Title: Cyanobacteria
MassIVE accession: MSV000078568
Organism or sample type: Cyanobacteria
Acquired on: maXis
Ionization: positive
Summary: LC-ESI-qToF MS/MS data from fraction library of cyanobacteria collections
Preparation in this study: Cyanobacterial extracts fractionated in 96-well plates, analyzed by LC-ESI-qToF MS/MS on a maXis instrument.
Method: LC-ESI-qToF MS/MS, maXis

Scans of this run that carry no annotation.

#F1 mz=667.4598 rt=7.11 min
ProductMz	629.2163	605.2224	594.2448	584.2659	567.2560	522.2438	521.2199	510.1908	497.2222	468.2846	466.2465	389.2497	346.2465	345.2401	343.2210	288.9224	239.1065	186.9265
intensity	7	8	10	12	18	11	9	9	7	7	7	8	26	100	11	8	7	8

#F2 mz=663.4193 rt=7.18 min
ProductMz	661.3312	621.3784	581.0809	577.3401	534.7684	497.0074	387.0737	385.2044	383.1447	346.2467	345.2427	343.2371	339.1967	338.1053	317.2170	256.1759	231.1692	160.0868
intensity	9	8	6	7	7	7	8	7	6	31	100	9	8	6	10	8	8	7

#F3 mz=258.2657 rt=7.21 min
ProductMz	227.9460	217.1429	215.1416	214.9285	201.1010	200.9317	196.9820	189.0497	179.9663	178.9914	173.1292	161.1312	157.1743	153.0968	149.1238	140.9160	137.1078	135.0809
intensity	60	71	55	58	57	56	62	60	60	57	61	57	66	100	64	57	69	55

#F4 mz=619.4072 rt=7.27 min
ProductMz	616.4343	573.3132	561.2437	552.8857	538.9869	441.9003	367.2281	356.9086	339.2108	300.9067	265.1689	259.1336	197.1412	192.9715	185.1348	161.1434	160.1143	147.1179
intensity	59	56	100	56	63	73	67	67	61	56	65	71	64	59	64	63	69	56

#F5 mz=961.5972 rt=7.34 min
ProductMz	625.4175	625.3080	624.4131	624.1848	624.0545	623.4062	606.3956	482.1671	447.2253	361.2342	359.2240	347.9239	341.2188	328.1558	263.1764	173.0921	158.9644	154.9860
intensity	6	6	47	6	8	100	8	5	5	10	8	6	6	6	6	5	5	5

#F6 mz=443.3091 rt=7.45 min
ProductMz	441.7709	441.2899	441.2620	428.3589	381.2147	343.2218	305.1508	288.9263	264.1913	261.1754	226.8712	215.1441	163.1430	161.0399	160.9490	141.0717	136.0818	125.0637
intensity	42	100	40	40	34	42	33	45	37	33	37	38	34	44	47	38	43	35

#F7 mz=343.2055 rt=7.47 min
ProductMz	341.6790	341.1832	316.2430	303.1831	257.0909	253.1967	241.0740	231.0815	229.1192	216.1087	215.1084	182.0690	176.9098	159.1138	145.1070	134.1134	121.0656	109.1009
intensity	57	95	66	59	64	56	54	54	59	53	100	61	90	55	77	61	56	55

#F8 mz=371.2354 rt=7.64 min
ProductMz	369.2708	369.2374	368.2211	354.3052	354.1928	308.8580	308.1205	301.2076	299.1733	292.9331	229.1585	217.0460	216.9288	197.9663	195.1176	173.0793	160.1121	117.0722
intensity	52	100	33	35	32	35	35	32	39	33	48	34	35	33	33	31	36	31

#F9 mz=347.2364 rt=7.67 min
ProductMz	345.2413	345.1829	305.1303	287.1587	281.9284	262.0931	261.1757	260.9249	253.0226	247.8638	199.1469	188.1122	173.1343	173.1002	163.1076	149.1382	146.8407	140.9703
intensity	100	53	55	51	89	57	57	50	84	50	76	66	50	55	62	64	57	62

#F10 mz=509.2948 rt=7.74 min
ProductMz	507.3219	474.3556	470.1518	449.2277	370.9415	349.1693	329.1740	323.1966	319.1591	258.1516	253.0860	230.1326	226.9555	201.0896	186.0950	183.1314	179.0685	127.1535
intensity	100	48	55	57	48	48	53	45	54	78	51	59	77	45	51	48	49	64

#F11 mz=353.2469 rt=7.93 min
ProductMz	351.2383	351.1316	338.3526	338.1783	333.2846	329.9287	313.2523	303.2731	295.2788	284.2957	273.1555	248.9615	245.2262	228.2223	222.0678	161.1006	135.0923	48.9114
intensity	78	57	100	52	65	71	56	51	52	50	50	50	52	50	55	57	65	55

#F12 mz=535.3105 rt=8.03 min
ProductMz	533.3415	496.9657	450.8047	434.2309	407.2387	349.1753	309.1978	309.1506	254.1499	253.1166	243.1355	230.0833	226.9575	187.1137	187.0702	186.1078	179.2036	175.9548
intensity	97	65	65	67	68	85	94	68	71	67	100	67	70	68	70	82	82	68

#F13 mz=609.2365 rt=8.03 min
ProductMz	592.2595	591.2661	576.8887	559.2307	550.2590	549.2432	531.2238	504.2390	503.2459	500.7039	487.2319	486.2362	477.2264	476.2051	411.0267	390.1404	327.1572	308.1541
intensity	44	36	33	97	100	56	75	36	58	32	32	53	56	36	40	36	44	35

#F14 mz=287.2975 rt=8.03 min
ProductMz	285.2855	285.1309	284.3216	276.1560	261.9568	236.1361	226.0111	220.9356	219.1024	163.1451	161.8689	123.1191	119.0807
intensity	73	75	73	88	73	92	75	71	80	100	92	88	71

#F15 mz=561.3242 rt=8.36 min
ProductMz	559.3818	530.1146	380.8214	363.0708	343.1804	335.7479	288.9187	253.1389	235.1524	208.0798	206.1065	191.0050	173.1258	155.1145	144.0918	143.0806	131.0901	130.1144
intensity	100	24	26	23	24	22	77	25	27	23	24	26	24	22	25	22	30	24

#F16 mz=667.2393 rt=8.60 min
ProductMz	649.2689	607.2495	590.2421	580.2567	579.2565	564.2657	563.2586	562.2722	561.2653	535.2675	518.2321	517.2133	479.1968	462.2394	436.2149	421.2252	290.9238	227.9543
intensity	100	42	70	72	41	49	44	32	27	31	38	27	41	31	47	30	30	32

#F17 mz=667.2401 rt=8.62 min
ProductMz	650.2732	649.2628	623.2791	622.2820	621.2627	589.2885	581.2672	573.6487	564.2706	563.2687	517.2227	480.2056	462.2356	436.2237	435.2254	414.1443	226.9494	193.1153
intensity	43	84	59	60	66	45	50	45	65	50	100	50	55	48	43	49	57	43

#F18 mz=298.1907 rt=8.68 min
ProductMz	289.1621	280.2357	254.1699	241.8658	239.0913	225.2198	223.0804	215.9332	168.0990	164.1131	159.0988	159.0360	143.8702	91.0573
intensity	62	59	49	52	58	48	59	50	100	65	84	51	50	70

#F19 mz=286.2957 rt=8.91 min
ProductMz	284.3381	284.2953	268.3018	253.9603	247.0057	231.2053	220.9379	219.9493	215.1967	195.0284	187.1742	172.1665	161.8188	150.1362	97.1101	90.9793
intensity	5	100	12	5	5	5	7	5	6	5	5	5	6	5	8	6

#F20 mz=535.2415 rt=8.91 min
ProductMz	533.3438	532.3877	508.2703	507.2770	507.2372	506.2299	453.8196	448.2272	447.2248	443.0687	435.2537	433.2705	433.2027	368.9772	333.1101	272.3337	238.2517	140.0407
intensity	28	28	33	100	40	40	27	32	43	27	35	25	45	27	29	28	26	30

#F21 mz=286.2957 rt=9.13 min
ProductMz	284.2929	284.1375	273.8824	268.2969	260.2913	229.8905	221.1401	220.9335	217.1920	184.1287	179.1160	170.0083	130.0442	113.1284	99.1187
intensity	100	41	35	40	35	36	38	35	37	41	36	31	36	35	41

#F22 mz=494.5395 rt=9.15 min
ProductMz	458.1195	457.1245	437.2432	424.8863	423.3477	381.3034	356.9161	339.7678	329.8918	292.9163	288.9184	288.8906	272.2018	263.1373	242.2843	226.9533	173.0474	123.1214
intensity	31	57	36	52	45	41	31	37	31	32	100	37	37	31	46	54	39	31

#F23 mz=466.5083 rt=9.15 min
ProductMz	463.7767	462.3848	451.7522	406.2036	397.3319	395.2717	351.8434	293.2093	282.9108	267.2728	260.0857	258.1443	242.2862	221.0956	177.1105	168.0727	166.0893	165.0036
intensity	71	79	82	73	79	68	91	70	100	68	77	86	95	70	80	68	71	73

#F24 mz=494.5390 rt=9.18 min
ProductMz	480.1887	455.1382	453.9671	453.7894	424.9010	385.2506	379.8163	368.3956	356.9198	353.2371	288.9214	248.1043	243.2878	242.9092	242.2818	226.9531	184.8990	158.9577
intensity	25	46	27	27	26	29	28	29	29	29	100	46	25	28	27	48	28	38

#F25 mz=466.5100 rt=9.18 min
ProductMz	463.4124	463.3695	445.3621	407.2551	353.2296	333.9454	260.9256	240.2706	197.0618	169.0209	137.0630
intensity	100	63	80	91	66	75	66	70	63	68	88

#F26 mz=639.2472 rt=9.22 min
ProductMz	621.2882	580.2675	579.2632	561.2538	552.2729	551.2805	535.2693	508.2812	507.2758	504.2477	503.2437	493.2227	492.2072	488.2206	466.2347	421.2419	407.2292	288.9171
intensity	79	41	85	42	100	51	97	38	63	56	81	43	54	44	81	53	56	38

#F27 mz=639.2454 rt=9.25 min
ProductMz	637.4431	620.3752	593.2627	579.2666	573.2955	552.2737	550.2601	537.2592	536.2700	508.2824	504.2556	467.2349	465.2376	454.8327	436.1869	433.2284	362.9317	226.9517
intensity	64	58	82	92	59	82	63	74	69	57	78	93	98	74	58	86	100	89

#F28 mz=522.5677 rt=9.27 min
ProductMz	520.5833	519.2836	478.9903	453.8188	428.8815	398.2250	388.8407	386.2392	320.8690	317.8971	294.9328	277.1825	270.3204	264.0647	262.0924	175.0586	171.0608
intensity	100	85	72	66	60	62	83	74	64	60	69	76	64	72	83	62	64

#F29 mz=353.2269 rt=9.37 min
ProductMz	349.2170	336.2993	334.9868	331.2968	324.0873	313.3016	295.3036	271.0115	238.8201	226.9430	218.9202	218.1494	214.9221	207.1339	157.0791	107.9645	101.0601	99.0633
intensity	54	71	50	100	59	99	52	52	60	52	52	65	66	49	59	55	56	54

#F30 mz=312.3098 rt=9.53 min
ProductMz	310.3153	310.1311	309.1195	308.2698	270.8803	270.2798	245.0668	243.1762	211.7506	198.8769	182.0497	176.8988	143.0356
intensity	100	73	54	39	37	42	36	50	37	53	37	38	39

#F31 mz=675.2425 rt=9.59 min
ProductMz	638.3680	631.2853	616.2630	599.2639	573.2642	572.2767	571.2635	551.2926	550.2844	549.2828	526.2358	521.2952	509.2278	503.2469	497.2432	445.4457	443.2163	421.2387
intensity	16	19	21	39	15	17	39	22	55	100	17	20	15	17	20	16	16	21

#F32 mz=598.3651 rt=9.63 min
ProductMz	596.5366	596.4294	595.9177	591.3052	587.4062	569.2341	530.9961	498.9033	362.9274	329.1446	289.1820	288.9173	243.9406	226.9851	226.9535	178.9990	173.1288	158.9619
intensity	34	100	52	36	38	41	36	36	38	50	37	45	35	34	85	39	35	37

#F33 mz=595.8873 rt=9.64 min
ProductMz	592.8645	592.7676	592.3701	587.4062	563.3804	494.5652	453.2601	449.2987	412.2230	362.2644	320.0445	309.2775	271.0084	226.9530	203.1264	174.9351	166.0922	158.9649
intensity	50	56	53	100	56	53	69	51	58	60	54	55	60	94	67	55	85	54

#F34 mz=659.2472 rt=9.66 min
ProductMz	642.2706	627.2474	619.2787	599.2546	583.2621	539.2346	537.2285	522.5073	521.1979	515.8594	483.2159	482.1984	481.9119	467.1892	466.5399	456.9393	444.2154	443.2176
intensity	34	39	45	100	39	30	30	28	68	26	49	25	29	30	30	26	27	40

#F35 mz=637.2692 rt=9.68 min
ProductMz	620.2893	619.2908	588.2656	587.2641	578.2844	561.2792	560.2722	559.2687	550.2859	549.2838	531.2393	504.2451	503.2434	499.2141	486.2039	476.2162	473.2292	459.2139
intensity	22	48	20	32	8	10	50	100	8	13	9	8	9	10	9	8	16	11

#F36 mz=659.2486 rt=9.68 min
ProductMz	641.2653	628.2598	627.2616	601.2793	600.2619	599.2601	583.2689	581.2599	540.2102	537.2179	524.8387	517.2567	451.8651	439.7382	430.9228	400.8253	252.8858	158.9673
intensity	57	42	43	45	100	68	38	31	35	58	30	33	40	34	31	30	38	45

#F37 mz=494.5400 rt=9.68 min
ProductMz	492.7986	479.5334	455.3238	454.2457	437.2253	432.2582	430.1918	427.1056	426.7397	408.0857	289.8105	288.9161	263.1397	253.0148	226.9518	221.1067	108.0758	90.9751
intensity	48	45	56	42	40	50	60	49	44	52	38	44	42	40	100	38	46	44

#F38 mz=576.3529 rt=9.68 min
ProductMz	574.3780	573.8918	573.4250	573.3451	570.3051	566.3908	565.9027	541.3530	541.3113	536.1100	531.6909	498.9187	437.7622	407.1776	405.1602	380.8088	333.1993	294.9431
intensity	100	72	69	66	91	72	64	84	73	80	72	73	75	78	69	97	66	67

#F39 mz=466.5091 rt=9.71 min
ProductMz	464.4576	464.2303	464.1832	463.7631	463.2746	461.9819	443.1383	405.2088	401.1806	398.2203	370.2730	369.2015	301.1718	264.9284	242.2787	239.0625	219.0982	184.8853
intensity	55	47	51	100	71	45	48	52	45	55	57	53	53	51	55	53	56	39

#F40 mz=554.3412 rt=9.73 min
ProductMz	552.6259	552.2859	552.2345	551.8985	551.8300	551.6218	551.3934	551.3500	544.3868	515.1688	507.7694	486.7524	427.2834	388.8639	314.2313	298.1644	212.9510	158.9577
intensity	98	82	100	78	63	75	65	93	64	62	64	58	62	58	64	67	62	62

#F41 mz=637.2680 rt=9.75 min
ProductMz	635.1410	634.1500	619.2828	588.2609	587.2661	560.2626	559.2676	549.2407	498.8997	486.2278	450.2472	431.9253	430.9127	362.9268	336.9305	294.9374	226.9528	158.9653
intensity	24	65	31	19	22	34	32	18	17	18	18	22	40	59	25	22	100	30

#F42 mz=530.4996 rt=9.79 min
ProductMz	528.4086	495.3431	465.2108	431.1963	419.2133	396.2254	392.9402	329.2374	328.0865	322.1405	298.1746	254.0610	238.0943	199.0983	192.0625	158.9668	133.0961	123.1169
intensity	63	47	100	48	45	57	45	51	65	63	52	44	47	52	45	91	66	48

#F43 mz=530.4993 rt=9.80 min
ProductMz	528.5692	528.4070	527.1817	521.8625	488.7964	486.2785	447.7804	421.2332	352.8370	330.7308	330.2460	314.2456	230.1529	226.9426	134.9994	133.0870	125.0612	108.9177
intensity	73	93	75	73	84	73	86	80	71	88	84	79	80	86	77	100	79	93

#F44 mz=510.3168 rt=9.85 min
ProductMz	508.5454	508.3711	508.3274	507.3310	507.2890	499.8602	499.3472	477.2062	442.2598	373.2078	358.2673	329.2505	315.2485	276.1597	253.2911	166.0868	135.1244	133.0825
intensity	100	9	21	33	9	8	17	11	10	10	9	9	8	11	9	8	10	8

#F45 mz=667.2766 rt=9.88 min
ProductMz	649.2988	624.3273	593.2676	578.3300	575.2665	566.2878	551.2963	549.2892	523.3011	505.1908	503.2434	459.1944	451.2102	391.8454	375.1538	362.9250	292.9032	226.9530
intensity	35	49	36	47	49	100	33	65	40	31	93	31	42	32	31	35	32	33

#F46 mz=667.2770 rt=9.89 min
ProductMz	649.2975	641.8589	593.2782	575.2637	567.2905	566.2888	565.2806	549.2795	521.2965	520.2869	505.2442	492.2226	466.2227	465.2221	452.2240	248.0921	226.9540	173.1366
intensity	94	48	71	100	86	72	54	50	62	43	49	64	73	47	52	43	73	51

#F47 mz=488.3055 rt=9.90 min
ProductMz	485.7943	485.3528	485.2948	477.8416	470.3493	453.7939	379.2701	362.2187	352.8973	351.2020	319.1371	297.0080	275.0927	239.1493	226.9497	162.9091	144.0753	100.8921
intensity	45	62	50	37	32	37	38	32	48	46	36	44	42	34	100	34	43	44

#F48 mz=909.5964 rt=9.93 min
ProductMz	907.5191	863.9058	839.4777	726.7603	634.9333	634.8743	572.8517	525.8113	498.8708	474.1455	430.9085	372.1713	367.2769	362.9223	309.2031	227.9630	226.9518	158.9638
intensity	20	23	22	20	24	34	21	20	20	23	20	24	20	36	21	23	100	21

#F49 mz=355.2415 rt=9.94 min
ProductMz	353.2727	353.1582	351.3168	332.2974	331.3046	313.2970	313.1808	290.7231	288.9163	279.8126	241.0916	239.2134	217.9285	209.1260	200.9617	195.7651	158.9626	81.0152
intensity	61	72	46	54	100	45	47	54	47	61	49	47	57	47	52	48	57	75

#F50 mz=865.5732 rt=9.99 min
ProductMz	863.7797	861.4533	678.5514	574.1541	542.1385	540.3096	487.1226	438.0461	399.1230	385.1807	381.0593	310.9177	306.8951	299.1971	252.8695	226.9573	201.0695	158.9606
intensity	57	62	57	57	61	64	56	64	57	52	56	64	54	65	55	100	55	92

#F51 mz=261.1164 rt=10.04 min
ProductMz	259.2810	259.1434	259.1092	259.0331	247.1182	241.2684	239.8916	237.1101	220.8887	219.0999	215.8875	206.9621	196.8642	185.8829	183.2360
intensity	57	55	97	35	52	53	58	79	47	65	100	66	74	51	48

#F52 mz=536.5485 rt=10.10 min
ProductMz	533.8424	525.6158	498.3070	497.3088	496.3043	495.9463	495.2999	419.3443	284.2881	240.2676	133.1031
intensity	4	4	6	5	41	4	100	4	6	5	4

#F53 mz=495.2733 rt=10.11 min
ProductMz	493.3608	493.2277	476.8674	421.9529	414.2627	362.9236	331.4012	326.3016	318.7957	312.8680	270.3147	258.2661	226.9503	220.9389	190.8925	158.9678	89.0589	65.8924
intensity	15	25	15	16	28	20	14	13	15	14	14	14	100	15	13	14	14	15

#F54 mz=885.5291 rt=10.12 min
ProductMz	605.2265	602.2386	498.9250	497.3036	496.3055	495.5665	495.3021	494.5667	413.2663	411.4686	403.8288	376.9558	302.1898	301.1460	301.0862	226.9551	200.1250	189.0136
intensity	7	7	7	13	22	16	100	29	35	12	7	7	8	13	8	19	9	7

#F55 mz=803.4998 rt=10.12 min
ProductMz	719.2643	522.3770	498.9004	497.3241	459.8595	418.8027	415.8957	415.2741	414.2708	413.2669	410.4729	301.1691	301.1342	270.9688	256.9724	226.9510	171.0271	158.9604
intensity	8	7	13	7	6	10	7	7	26	100	11	7	9	7	8	30	8	11

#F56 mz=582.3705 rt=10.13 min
ProductMz	580.3550	579.9274	579.4283	573.3667	497.3742	492.5392	477.8496	472.8553	401.2489	360.3192	330.7345	321.8622	320.8561	301.2171	287.0262	240.2706	198.2289	184.8936
intensity	49	60	71	63	51	52	62	49	47	47	52	88	52	100	50	52	60	47

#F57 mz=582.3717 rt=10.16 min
ProductMz	580.4388	579.8890	579.3442	579.1417	572.4083	555.0857	536.5686	504.3483	454.5177	450.9818	446.8999	430.9094	388.8477	308.8990	297.2129	226.9477	214.1548	157.0762
intensity	45	50	100	39	52	37	54	51	36	46	36	54	36	40	41	39	37	41

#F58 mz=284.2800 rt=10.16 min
ProductMz	282.1676	257.1663	242.7940	216.9159	207.0960	203.0235	194.9638	182.8827	144.0988	109.1170	105.8980
intensity	72	100	62	95	74	60	76	95	62	79	64

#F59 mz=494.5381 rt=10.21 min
ProductMz	492.5522	491.2956	461.0475	428.2440	362.9230	357.1615	335.1949	319.7992	294.9364	283.1767	270.3109	242.2837	241.2718	226.9515	216.9433	195.1008	158.9632	156.9547
intensity	33	47	30	36	59	59	36	31	37	30	42	53	47	100	33	34	29	41

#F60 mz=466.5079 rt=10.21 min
ProductMz	464.2709	463.7720	463.2766	428.3675	428.2563	384.2168	357.1615	352.7931	327.8823	317.0858	304.9912	242.2812	241.2502	226.9598	214.2548	159.9635	158.9672	127.1490
intensity	66	72	96	70	81	75	100	85	77	68	83	98	96	92	74	72	98	77
